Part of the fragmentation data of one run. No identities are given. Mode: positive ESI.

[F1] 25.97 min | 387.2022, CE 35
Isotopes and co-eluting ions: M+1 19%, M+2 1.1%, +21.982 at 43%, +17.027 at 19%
147.137 -- 39
149.157 -- 114
161.036 -- 46
165.206 -- 40
189.213 -- 117
207.095 -- 999
225.083 -- 628
267.198 -- 49
297.066 -- 49
306.176 -- 51
333.291 -- 37
351.103 -- 171
369.219 -- 429

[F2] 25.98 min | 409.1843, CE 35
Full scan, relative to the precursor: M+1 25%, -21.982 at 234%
185.117 -- 374
201.056 -- 197
203.114 -- 999
208.132 -- 36
229.142 -- 719
230.112 -- 47
231.230 -- 283
247.223 -- 585
255.062 -- 52
289.118 -- 314
319.218 -- 224
327.972 -- 83
339.255 -- 43
349.153 -- 183
353.173 -- 92
381.243 -- 38
391.443 -- 36

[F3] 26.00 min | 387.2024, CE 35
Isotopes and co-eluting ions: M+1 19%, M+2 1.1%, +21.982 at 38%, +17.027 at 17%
149.185 -- 102
161.189 -- 41
189.217 -- 114
207.162 -- 999
225.007 -- 470
267.059 -- 40
297.077 -- 40
333.217 -- 31
351.109 -- 96
368.356 -- 125
369.077 -- 431

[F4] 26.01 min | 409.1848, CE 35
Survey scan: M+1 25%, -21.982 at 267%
176.089 -- 78
185.014 -- 522
189.041 -- 58
201.096 -- 268
203.169 -- 999
229.218 -- 757
230.261 -- 40
231.183 -- 71
246.035 -- 35
247.037 -- 966
289.221 -- 404
306.168 -- 33
308.827 -- 34
319.100 -- 180
325.273 -- 31
327.759 -- 76
339.244 -- 34
349.165 -- 293
353.156 -- 143
367.243 -- 85
381.381 -- 58
391.212 -- 202
400.374 -- 82

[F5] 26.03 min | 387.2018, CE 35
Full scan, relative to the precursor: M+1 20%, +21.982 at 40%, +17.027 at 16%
149.196 -- 106
161.170 -- 50
189.189 -- 100
207.107 -- 999
225.136 -- 530
267.068 -- 110
275.180 -- 31
284.170 -- 48
297.093 -- 51
299.213 -- 53
303.245 -- 76
326.394 -- 35
327.178 -- 46
351.135 -- 140
365.419 -- 59
369.071 -- 721
378.105 -- 60

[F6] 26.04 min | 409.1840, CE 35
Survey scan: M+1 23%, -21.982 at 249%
185.076 -- 464
189.113 -- 55
201.066 -- 140
203.141 -- 999
213.233 -- 37
229.220 -- 475
230.209 -- 103
231.236 -- 130
247.210 -- 537
289.161 -- 267
319.086 -- 61
327.688 -- 90
339.205 -- 47
349.107 -- 157
353.114 -- 88
367.172 -- 134
391.121 -- 102

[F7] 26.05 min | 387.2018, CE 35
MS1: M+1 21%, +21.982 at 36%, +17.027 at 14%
147.113 -- 41
149.182 -- 110
161.184 -- 58
163.181 -- 30
189.148 -- 125
207.072 -- 999
224.991 -- 447
267.070 -- 101
283.874 -- 61
294.136 -- 31
297.089 -- 51
306.168 -- 33
327.182 -- 39
329.234 -- 31
343.251 -- 40
351.301 -- 122
365.132 -- 65
368.968 -- 635
377.918 -- 31

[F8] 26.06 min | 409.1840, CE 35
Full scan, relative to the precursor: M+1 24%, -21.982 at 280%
185.014 -- 304
201.221 -- 131
203.158 -- 999
229.128 -- 386
231.208 -- 81
247.294 -- 320
283.246 -- 44
289.235 -- 246
319.131 -- 89
349.114 -- 204
353.260 -- 117
367.248 -- 86
381.190 -- 57
391.263 -- 144
399.949 -- 58

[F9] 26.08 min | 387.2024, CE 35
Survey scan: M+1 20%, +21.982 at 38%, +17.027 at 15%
149.142 -- 93
161.129 -- 61
163.119 -- 33
189.180 -- 126
207.086 -- 999
225.051 -- 472
267.031 -- 136
297.197 -- 59
299.264 -- 125
321.055 -- 38
327.175 -- 47
329.177 -- 42
351.130 -- 98
365.209 -- 138
368.938 -- 528
378.031 -- 53

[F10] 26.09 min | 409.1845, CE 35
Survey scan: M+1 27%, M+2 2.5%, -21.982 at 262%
160.151 -- 51
185.124 -- 494
200.933 -- 110
203.127 -- 999
229.133 -- 641
230.131 -- 108
231.240 -- 105
247.165 -- 504
257.222 -- 33
289.174 -- 218
319.164 -- 98
327.106 -- 97
327.764 -- 106
349.173 -- 90
353.107 -- 113
363.109 -- 89
367.289 -- 141
381.035 -- 70
391.116 -- 302
400.282 -- 80

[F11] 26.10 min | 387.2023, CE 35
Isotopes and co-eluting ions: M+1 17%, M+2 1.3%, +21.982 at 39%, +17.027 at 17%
147.143 -- 35
149.105 -- 93
161.179 -- 61
189.160 -- 123
207.082 -- 999
224.986 -- 505
262.117 -- 60
267.029 -- 330
283.295 -- 57
284.260 -- 69
296.903 -- 65
299.183 -- 264
303.035 -- 35
306.270 -- 32
321.107 -- 111
325.160 -- 40
327.208 -- 54
329.209 -- 77
333.222 -- 35
343.279 -- 63
351.160 -- 106
356.803 -- 39
365.156 -- 177
365.872 -- 55
368.381 -- 120
369.099 -- 509
378.058 -- 120

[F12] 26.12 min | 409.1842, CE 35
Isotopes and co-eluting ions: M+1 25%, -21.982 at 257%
185.107 -- 510
201.023 -- 58
203.097 -- 999
213.096 -- 60
229.200 -- 673
230.277 -- 43
231.285 -- 44
247.162 -- 487
289.153 -- 262
319.242 -- 102
328.316 -- 81
343.194 -- 40
349.266 -- 205
353.023 -- 49
363.069 -- 512
364.985 -- 61
367.247 -- 244
381.331 -- 77
391.245 -- 284
393.956 -- 45

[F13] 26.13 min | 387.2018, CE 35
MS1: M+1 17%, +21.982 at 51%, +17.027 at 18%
149.068 -- 100
161.137 -- 42
163.099 -- 38
189.188 -- 141
207.087 -- 999
208.160 -- 31
225.058 -- 519
262.231 -- 73
267.031 -- 552
274.845 -- 37
285.311 -- 40
297.077 -- 107
299.179 -- 337
303.255 -- 67
305.340 -- 36
306.310 -- 138
321.184 -- 196
322.326 -- 39
327.031 -- 93
329.119 -- 104
333.142 -- 31
341.103 -- 47
343.229 -- 69
351.095 -- 110
356.940 -- 80
359.151 -- 33
365.214 -- 233
365.917 -- 66
368.993 -- 764
377.992 -- 133

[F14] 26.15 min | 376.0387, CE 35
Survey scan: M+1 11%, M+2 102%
307.969 -- 999

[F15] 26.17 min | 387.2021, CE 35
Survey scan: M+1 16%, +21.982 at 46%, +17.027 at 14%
149.140 -- 86
161.140 -- 39
189.147 -- 186
207.097 -- 999
225.141 -- 662
240.241 -- 36
262.039 -- 48
267.023 -- 892
273.096 -- 60
284.274 -- 85
285.068 -- 99
287.289 -- 69
294.172 -- 31
297.203 -- 135
299.145 -- 393
306.222 -- 65
311.177 -- 45
321.042 -- 231
321.715 -- 49
325.245 -- 77
326.247 -- 70
327.171 -- 151
329.184 -- 327
341.130 -- 97
342.961 -- 163
351.194 -- 180
356.691 -- 126
365.289 -- 328
369.078 -- 959
370.145 -- 57
378.076 -- 175

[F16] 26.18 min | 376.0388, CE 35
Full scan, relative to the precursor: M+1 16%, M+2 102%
307.965 -- 999

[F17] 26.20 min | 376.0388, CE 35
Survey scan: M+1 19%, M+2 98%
307.968 -- 999

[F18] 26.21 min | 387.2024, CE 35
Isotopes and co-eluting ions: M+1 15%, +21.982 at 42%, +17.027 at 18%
149.084 -- 105
189.157 -- 93
203.175 -- 58
207.099 -- 921
225.124 -- 793
240.252 -- 94
262.303 -- 69
267.130 -- 930
273.184 -- 157
275.195 -- 48
276.253 -- 41
284.144 -- 140
285.108 -- 77
287.122 -- 47
294.142 -- 46
297.246 -- 120
299.253 -- 277
301.199 -- 38
306.084 -- 143
311.217 -- 66
314.022 -- 47
314.915 -- 41
321.146 -- 314
325.056 -- 62
327.000 -- 253
329.186 -- 404
333.111 -- 38
341.125 -- 93
343.199 -- 170
351.205 -- 121
356.739 -- 63
357.377 -- 92
365.319 -- 281
369.038 -- 999
370.061 -- 111
377.884 -- 206

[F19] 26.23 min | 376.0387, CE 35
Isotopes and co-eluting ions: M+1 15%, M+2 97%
307.948 -- 999

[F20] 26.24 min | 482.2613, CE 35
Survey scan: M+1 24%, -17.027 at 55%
206.192 -- 35
235.084 -- 54
320.200 -- 61
364.295 -- 34
397.253 -- 91
423.184 -- 41
438.089 -- 97
439.271 -- 999
464.126 -- 109
465.043 -- 125

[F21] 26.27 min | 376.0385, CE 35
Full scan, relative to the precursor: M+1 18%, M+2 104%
307.976 -- 999

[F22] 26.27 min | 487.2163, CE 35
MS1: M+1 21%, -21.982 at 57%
335.123 -- 999

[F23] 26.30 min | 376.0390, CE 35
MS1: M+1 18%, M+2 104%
307.980 -- 999

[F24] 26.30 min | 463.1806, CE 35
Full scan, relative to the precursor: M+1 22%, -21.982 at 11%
203.155 -- 86
245.073 -- 194
291.164 -- 38
331.169 -- 43
347.093 -- 999
359.093 -- 93
377.148 -- 446

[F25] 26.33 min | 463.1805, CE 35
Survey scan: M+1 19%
203.141 -- 87
245.124 -- 196
291.088 -- 42
331.231 -- 48
347.097 -- 999
359.090 -- 107
377.151 -- 451

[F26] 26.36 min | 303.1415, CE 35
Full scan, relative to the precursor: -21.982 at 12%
158.990 -- 36
185.102 -- 999
213.122 -- 56
222.003 -- 86
231.002 -- 110
243.098 -- 63
257.127 -- 68
267.210 -- 64
271.267 -- 39
282.116 -- 60
285.126 -- 547
294.209 -- 69

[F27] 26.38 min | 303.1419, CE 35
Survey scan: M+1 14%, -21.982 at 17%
141.188 -- 108
152.995 -- 54
185.013 -- 999
213.193 -- 83
217.201 -- 122
218.916 -- 35
221.065 -- 31
243.159 -- 108
251.147 -- 131
275.037 -- 111
282.849 -- 38
284.997 -- 520
286.058 -- 50

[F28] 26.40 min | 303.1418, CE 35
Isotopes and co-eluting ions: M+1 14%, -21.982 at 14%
123.105 -- 35
162.123 -- 46
185.143 -- 999
205.122 -- 30
210.141 -- 44
211.191 -- 81
213.172 -- 131
257.068 -- 105
259.016 -- 53
260.294 -- 35
267.242 -- 45
275.138 -- 234
276.056 -- 91
280.744 -- 32
285.104 -- 817
285.829 -- 118

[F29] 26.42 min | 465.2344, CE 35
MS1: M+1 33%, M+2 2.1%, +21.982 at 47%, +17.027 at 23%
153.153 -- 36
203.045 -- 72
205.239 -- 53
207.135 -- 59
245.175 -- 99
246.177 -- 46
247.070 -- 155
258.924 -- 30
277.072 -- 65
295.093 -- 44
303.157 -- 999
304.301 -- 65
331.232 -- 68
332.199 -- 54
333.250 -- 93
347.117 -- 231
348.179 -- 299
349.142 -- 737
361.198 -- 232
375.288 -- 51
376.998 -- 63
378.198 -- 198
379.168 -- 580
397.223 -- 128
399.321 -- 47
401.349 -- 51
429.154 -- 133
435.179 -- 31
447.130 -- 683

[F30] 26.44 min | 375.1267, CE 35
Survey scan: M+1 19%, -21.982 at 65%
163.080 -- 48
199.173 -- 999
241.121 -- 159
271.200 -- 43
291.115 -- 34
295.165 -- 49
299.130 -- 51
329.211 -- 64
339.147 -- 53
357.202 -- 163

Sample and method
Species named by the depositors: Eucalyptus camaldulensis
MS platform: LTQ-FT (Thermo Fisher Scientific)
This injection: isolate: KDRI2022_SE32_EC0001; tissue: leaf; organism: Eucalyptus camaldulensis
Dataset: Eucalyptus camaldulensis leaf metabolite analysis
Repository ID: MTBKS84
